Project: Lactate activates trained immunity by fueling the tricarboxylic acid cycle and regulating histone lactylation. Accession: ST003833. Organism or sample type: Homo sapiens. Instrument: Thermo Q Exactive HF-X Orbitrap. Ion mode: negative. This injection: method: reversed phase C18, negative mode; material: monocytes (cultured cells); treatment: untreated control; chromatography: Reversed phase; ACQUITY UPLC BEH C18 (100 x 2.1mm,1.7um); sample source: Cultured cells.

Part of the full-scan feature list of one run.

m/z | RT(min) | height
254.9173 | 9.33 | 2.2e4
186.1140 | 9.33 | 2.2e4
328.9462 | 9.33 | 2.0e4
313.2391 | 9.33 | 1.9e4
157.0123 | 9.33 | 1.7e4
322.9050 | 9.33 | 1.4e4
384.9356 | 9.33 | 1.1e4
377.3174 | 9.33 | 1.1e4
152.9786 | 9.33 | 1.1e4
238.9321 | 9.33 | 1.1e4
377.2391 | 9.33 | 8.2e3
300.9512 | 9.33 | 8.0e3
166.9699 | 9.33 | 7.7e3
367.2316 | 9.33 | 4.7e3
232.9871 | 9.33 | 4.6e3
305.0973 | 9.33 | 4.4e3
367.2864 | 9.33 | 4.1e3
371.2478 | 9.33 | 4.0e3
390.8925 | 9.33 | 3.8e3
257.2127 | 9.34 | 3.6e4
260.9584 | 9.34 | 2.3e4
305.2129 | 9.34 | 1.9e4
186.9300 | 9.34 | 1.9e4
220.1474 | 9.34 | 1.7e4
278.9246 | 9.34 | 1.0e4
351.2011 | 9.34 | 8.0e3
346.9123 | 9.34 | 6.5e3
315.2549 | 9.34 | 8.9e3
321.2208 | 9.34 | 5.1e3
240.9292 | 9.34 | 4.3e3
397.2272 | 9.35 | 4.9e4
360.2224 | 9.35 | 4.3e4
321.2114 | 9.35 | 7.5e3
385.2529 | 9.35 | 5.0e3
325.2179 | 9.37 | 1.2e4
389.2308 | 9.37 | 8.0e3
328.2323 | 9.37 | 6.0e3
339.2549 | 9.39 | 2.4e4
379.2049 | 9.39 | 8.4e3
281.2280 | 9.39 | 8.1e3
